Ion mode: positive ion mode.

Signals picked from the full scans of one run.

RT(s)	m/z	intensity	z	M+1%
1059	572.517	1.3e1	-	-
1059	542.559	9.1e0	-	-
1059	660.642	2.7e1	-	-
1059	585.528	1.6e1	-	-
1059	974.813	1.5e1	-	-
1059	399.303	1.2e1	-	-
1059	1042.842	1.0e1	-	-
1060	692.700	2.6e1	-	-
1060	145.986	2.5e1	-	-
1060	522.508	2.1e1	-	-
1060	645.621	2.0e1	-	-
1060	741.874	2.0e1	-	-
1060	250.177	1.0e1	-	-
1060	568.588	3.0e1	-	-
1060	581.590	2.5e1	-	-
1060	535.509	2.2e1	-	-
1060	628.572	1.7e1	-	-
1061	622.632	3.7e1	-	-
1061	536.528	3.3e1	-	-
1061	540.560	2.7e1	1	30
1061	676.673	2.3e1	-	-
1061	605.889	2.0e1	-	-
1061	102.132	1.6e1	-	-
1061	664.649	2.4e1	-	-
1061	498.507	1.8e1	-	-
1061	494.468	1.6e1	-	-
1061	673.878	1.6e1	-	-
1061	147.981	1.3e1	-	-
1061	544.474	1.1e1	-	-
1062	487.359	9.1e0	-	-
1062	576.553	3.4e1	-	-
1062	582.597	3.2e1	-	-
1062	469.922	2.7e1	-	-
1062	517.434	1.6e1	-	-
1062	484.488	1.1e1	-	-
1063	632.602	3.6e1	-	-
1063	594.598	3.6e1	-	-
1063	129.990	2.9e1	-	-
1063	551.520	2.4e1	-	-
1063	581.580	2.3e1	-	-
1063	531.460	1.4e1	-	-
1063	707.512	8.1e0	-	-
1063	588.539	3.1e1	-	-
1063	660.634	2.9e1	-	-
1063	558.488	1.2e1	-	-
1064	578.561	3.8e1	-	-
1064	562.529	3.4e1	-	-
1064	638.660	3.1e1	-	-
1064	537.513	2.3e1	-	-
1064	673.656	1.6e1	-	-
1064	625.546	1.6e1	-	-
1064	662.653	3.8e1	-	-
1064	593.581	2.6e1	-	-
1064	555.567	2.1e1	-	-
1065	610.629	3.8e1	-	-
1065	525.512	2.3e1	-	-
1065	215.132	2.2e1	-	-
1065	721.570	1.5e1	-	-
1065	619.600	2.3e1	-	-
1065	567.565	2.2e1	-	-
1065	678.724	2.0e1	-	-
1066	602.560	3.0e1	-	-
1066	596.614	2.8e1	-	-
1066	217.105	2.5e1	-	-
1066	215.128	2.3e1	-	-
1066	718.715	1.6e1	-	-
1066	585.511	1.2e1	-	-
1066	648.646	3.2e1	-	-
1066	652.657	3.1e1	-	-
1066	553.553	2.1e1	-	-
1066	527.841	2.0e1	-	-
1067	524.528	2.6e1	-	-
1067	563.530	2.4e1	-	-
1068	672.637	2.4e1	-	-
1068	629.571	1.4e1	-	-
1069	178.996	2.8e1	-	-
1070	114.970	3.8e1	-	-
1070	246.874	2.8e1	-	-
1070	158.008	2.7e1	-	-
1070	393.796	1.3e1	-	-
1071	126.968	3.4e1	-	-
1071	124.962	2.7e1	-	-
1071	212.882	1.1e1	-	-
1071	187.957	2.6e1	-	-
1071	129.955	2.0e1	-	-
1072	163.991	2.1e1	-	-
1073	479.705	1.8e1	-	-
1073	554.688	1.5e1	-	-
1073	313.813	3.6e1	-	-
1074	127.968	1.9e1	-	-
1074	294.864	3.3e1	-	-
1074	130.002	1.1e1	-	-
1074	122.966	9.1e0	-	-
1075	236.939	1.0e1	-	-
1075	155.984	2.6e1	-	-
1075	366.803	6.1e0	-	-
1076	163.994	2.0e1	-	-
1076	180.995	1.7e1	-	-
1076	124.951	1.3e1	-	-
1076	104.506	4.9e0	-	-
1077	510.849	9.1e0	-	-
1077	115.971	3.3e1	-	-
1077	199.990	2.9e1	-	-
1077	398.742	4.7e0	-	-
1078	201.007	3.4e1	-	-
1078	126.961	2.0e1	-	-
1078	105.958	9.0e0	-	-
1078	330.830	6.8e0	-	-
1078	109.023	2.1e1	-	-
1078	153.964	2.0e1	-	-
1078	127.457	1.9e1	-	-
1078	176.973	1.8e1	-	-
1078	125.470	9.1e0	-	-
1078	122.970	9.1e0	-	-
1078	507.722	8.1e0	-	-
1079	110.521	3.1e1	-	-
1079	409.798	2.0e1	-	-
1079	117.937	2.0e1	-	-
1079	289.898	1.9e1	-	-
1079	138.964	1.4e1	-	-
1079	247.944	9.1e0	-	-
1079	480.710	3.1e1	-	-
1079	144.983	3.1e1	-	-
1079	406.794	2.7e1	-	-
1080	288.899	2.7e1	-	-
1080	244.878	2.2e1	-	-
1080	153.988	1.4e1	-	-
1080	364.803	1.2e1	-	-
1080	367.798	4.1e0	-	-
1080	544.671	4.1e0	-	-
1080	206.437	1.8e1	-	-
1080	238.375	1.5e1	-	-
1080	596.631	8.1e0	-	-
1081	270.891	2.6e1	-	-
1081	597.660	2.2e1	-	-
1081	285.891	2.2e1	-	-
1081	361.798	1.8e1	-	-
1081	153.957	1.8e1	-	-
1081	141.003	1.3e1	-	-
1081	509.722	2.7e1	-	-
1081	642.645	1.3e1	-	-
1081	136.463	1.3e1	-	-
1081	102.013	7.1e0	-	-
1082	288.892	1.9e1	-	-
1082	302.843	6.1e0	-	-
1082	260.876	3.2e1	-	-
1082	129.957	2.0e1	-	-
1082	409.790	1.7e1	-	-
1082	505.747	3.0e0	-	-
1083	247.945	9.2e0	-	-
1083	276.899	3.6e1	-	-
1083	256.893	2.9e1	-	-
1083	318.802	2.9e1	-	-
1083	471.793	7.1e0	-	-
1084	125.970	1.2e1	-	-
1084	510.737	8.1e0	-	-
1084	145.984	8.1e0	-	-
1084	786.534	5.1e0	-	-
1084	316.800	7.1e0	-	-
1084	268.893	6.1e0	-	-
1085	480.723	3.5e1	-	-
1085	124.959	1.4e1	-	-
1085	176.972	1.4e1	-	-
1085	171.992	2.8e1	-	-
1086	263.871	3.9e1	-	-
1086	509.729	3.0e1	-	-
1086	289.888	1.1e1	-	-
1086	161.969	4.1e0	-	-
1086	359.811	7.1e0	-	-
1087	145.938	3.4e1	-	-
1087	149.957	2.5e1	-	-
1087	406.787	2.1e1	-	-
1087	338.847	1.2e1	-	-
1087	523.716	6.1e0	-	-
1088	140.959	2.4e1	-	-
1088	131.971	1.7e1	-	-
1088	291.878	1.6e1	-	-
1088	412.779	7.3e0	-	-
1088	101.968	4.1e0	-	-
1088	361.802	1.3e1	-	-
1088	295.886	1.2e1	-	-
1088	108.963	9.1e0	-	-
1088	103.956	7.1e0	-	-
1088	148.474	7.1e0	-	-
1089	146.977	1.3e1	-	-
1089	537.719	6.1e0	-	-
1089	136.460	7.1e0	-	-
1089	519.730	4.1e0	-	-
1090	303.887	3.4e1	-	-
1090	425.785	4.1e0	-	-
1090	138.997	9.6e0	-	-
1090	176.978	7.1e0	-	-
1091	241.886	3.0e1	-	-
1091	282.907	5.1e0	-	-
1091	127.968	6.1e0	-	-
1091	109.018	3.0e0	-	-
1092	146.929	4.1e0	-	-
1092	156.009	6.1e0	-	-
1092	316.799	4.1e0	-	-
1092	381.808	3.0e0	-	-
1093	115.968	3.4e1	-	-
1093	304.893	2.2e1	-	-
1093	112.959	2.1e1	-	-
1094	244.870	1.8e1	-	-
1094	137.978	1.1e1	-	-
1094	109.962	5.1e0	-	-
1094	272.900	5.1e0	-	-
1094	267.904	3.6e0	-	-
1095	276.899	1.9e1	-	-
1095	242.895	8.1e0	-	-
1095	108.969	5.1e0	-	-
1095	114.577	3.0e0	-	-
1095	137.992	5.1e0	-	-
1095	554.723	4.1e0	-	-
1096	140.964	1.8e1	-	-
1096	274.909	6.1e0	-	-
1096	303.889	2.8e1	-	-
1096	172.963	3.0e0	-	-
1097	131.929	8.1e0	-	-
1097	277.893	8.1e0	-	-
1097	141.012	5.1e0	-	-
1097	597.641	5.1e0	-	-
1097	100.013	4.1e0	-	-
1098	145.937	3.6e1	-	-
1098	241.889	2.5e1	-	-
1098	247.863	1.2e1	-	-
1098	118.945	1.1e1	-	-
1098	318.788	9.8e0	-	-
1098	107.953	6.1e0	-	-
1099	160.971	1.2e1	-	-
1099	471.800	4.1e0	-	-
1099	500.772	4.1e0	-	-
1099	117.936	2.1e1	-	-
1100	287.898	2.8e1	-	-
1100	135.948	9.1e0	-	-
1100	108.962	7.1e0	-	-
1100	149.958	1.8e1	-	-
1101	304.893	1.6e1	-	-
1101	163.951	9.1e0	-	-
1101	147.952	5.1e0	-	-
1102	118.949	1.2e1	-	-
1102	135.941	1.2e1	-	-
1102	100.513	1.0e1	-	-
1102	288.906	4.1e0	-	-
1103	156.969	1.7e1	-	-
1103	112.961	1.3e1	-	-
1103	146.982	4.9e0	-	-
1104	146.946	1.7e1	-	-
1104	101.965	7.2e0	-	-
1104	380.795	4.1e0	-	-
1104	146.940	8.5e0	-	-
1105	263.874	2.6e1	-	-
1105	127.977	5.1e0	-	-
1105	597.665	4.1e0	-	-
1106	235.878	1.4e1	-	-
1106	140.961	1.2e1	-	-
1107	138.972	9.1e0	-	-
1107	147.965	5.1e0	-	-
1107	130.005	4.1e0	-	-
1107	265.866	4.1e0	-	-
1107	398.748	3.0e0	-	-
1108	182.985	3.8e1	-	-
1108	159.972	2.9e1	-	-
1108	137.967	7.1e0	-	-
1108	131.938	4.9e0	-	-
1108	145.933	2.6e1	-	-
1109	149.959	1.0e1	-	-
1109	101.967	6.8e0	-	-
1109	478.740	3.0e0	-	-
1110	241.885	2.0e1	-	-
1110	184.991	1.5e1	-	-
1110	144.971	6.1e0	-	-
1110	119.949	5.0e0	-	-
1111	112.961	2.2e1	-	-
1111	272.893	5.1e0	-	-
1111	111.972	1.6e1	-	-
1111	156.969	1.1e1	-	-
1111	100.933	8.1e0	-	-
1112	263.878	2.1e1	-	-
1112	217.847	5.1e0	-	-
1114	154.967	1.4e1	-	-
1115	246.864	2.9e1	-	-
1115	107.953	1.6e1	-	-
1115	244.870	7.8e0	-	-
1115	145.941	3.8e1	-	-
1115	112.015	3.0e0	-	-
1116	263.870	1.7e1	-	-
1116	112.965	1.2e1	-	-
1117	159.967	2.5e1	-	-
1117	126.964	8.1e0	-	-
1117	451.807	4.1e0	-	-
1117	182.982	2.2e1	-	-
1117	241.886	1.6e1	-	-
1117	137.964	7.1e0	-	-
1117	217.856	4.4e0	-	-
1118	114.967	1.6e1	-	-
1119	139.967	3.1e1	-	-
1119	159.972	2.0e1	-	-
1119	156.970	1.2e1	-	-
1119	101.968	1.0e1	-	-
1119	140.995	1.0e1	-	-
1119	236.951	7.2e0	-	-
1120	408.793	1.5e1	-	-
1120	100.932	1.4e1	-	-
1120	270.887	3.5e0	-	-
1121	235.872	6.1e0	-	-
1121	141.847	3.0e0	-	-
1121	142.966	3.0e1	-	-
1121	287.886	9.1e0	-	-
1122	154.970	1.2e1	-	-
1122	363.799	7.1e0	-	-
1122	107.956	1.6e1	-	-
1122	276.903	7.1e0	-	-
1122	125.970	5.1e0	-	-
1124	114.969	1.5e1	-	-
1124	131.979	5.1e0	-	-
1124	201.005	7.1e0	-	-
1126	126.962	5.2e0	-	-
1126	135.948	3.0e1	-	-
1126	146.934	1.6e1	-	-
1127	155.004	1.0e1	-	-
1127	291.876	8.1e0	-	-
1127	142.963	2.7e1	-	-
1127	184.990	9.1e0	-	-
1127	158.009	7.5e0	-	-
1129	186.964	3.6e1	-	-
1130	193.927	9.1e0	-	-
1130	108.967	3.0e0	-	-
1131	139.964	2.3e1	-	-
1131	144.979	4.1e0	-	-
1132	258.891	2.5e1	-	-
1132	263.867	1.3e1	-	-
1132	236.959	4.1e0	-	-
1132	451.806	3.0e0	-	-
1133	136.960	6.1e0	-	-
1133	108.949	3.0e0	-	-
1133	105.956	3.0e0	-	-
1134	143.959	3.2e1	-	-
1134	142.967	3.1e1	-	-
1134	114.967	1.2e1	-	-
1134	115.967	5.1e0	-	-
1134	161.971	4.4e0	-	-
1135	117.937	3.2e1	-	-
1135	130.968	3.4e1	-	-
1135	304.898	7.1e0	-	-
1136	143.964	3.2e1	-	-
1137	107.006	4.1e0	-	-
1137	117.941	2.8e1	-	-
1138	112.963	7.4e0	-	-
1138	155.010	7.1e0	-	-
1138	193.920	6.3e0	-	-
1138	111.973	8.1e0	-	-
1139	130.968	3.3e1	-	-
1139	101.979	4.1e0	-	-
1139	146.943	1.8e1	-	-
1140	128.036	6.1e0	-	-
1140	163.942	1.8e1	-	-
1140	149.960	6.1e0	-	-
1140	111.965	4.1e0	-	-
1141	291.855	3.0e0	-	-
1142	102.093	8.1e0	-	-
1142	117.938	3.2e1	-	-
1142	137.964	4.1e0	-	-
1143	187.966	5.1e0	-	-
1143	139.017	3.0e0	-	-
1143	154.967	9.7e0	-	-
1144	101.969	5.1e0	-	-
1144	165.055	3.0e0	-	-
1145	106.990	5.1e0	-	-
1146	107.954	1.7e1	-	-
1146	156.957	4.1e0	-	-
1146	218.865	4.1e0	-	-
1147	186.961	2.8e1	-	-
1147	142.969	2.0e1	-	-
1147	453.800	9.1e0	-	-
1147	106.997	6.5e0	-	-
1147	185.995	3.0e0	-	-
1148	111.971	5.7e0	-	-
1148	246.863	1.2e1	-	-
1149	273.896	3.0e0	-	-
1150	171.152	3.0e0	-	-
1151	241.886	8.7e0	-	-
1151	112.959	7.1e0	-	-
1151	128.032	5.1e0	-	-
1151	102.091	7.1e0	-	-
1151	103.961	3.0e0	-	-
1152	186.961	2.5e1	-	-
1152	246.867	1.2e1	-	-
1152	276.884	3.0e0	-	-
1153	137.963	5.1e0	-	-
1153	118.945	3.4e1	-	-
1153	408.800	7.6e0	-	-
1154	117.938	3.5e1	-	-
1154	258.889	1.3e1	-	-
1154	140.989	6.1e0	-	-
1154	144.957	5.1e0	-	-
1155	142.965	2.1e1	-	-
1155	241.894	8.7e0	-	-
1155	101.969	8.3e0	-	-
1156	182.982	9.4e0	-	-
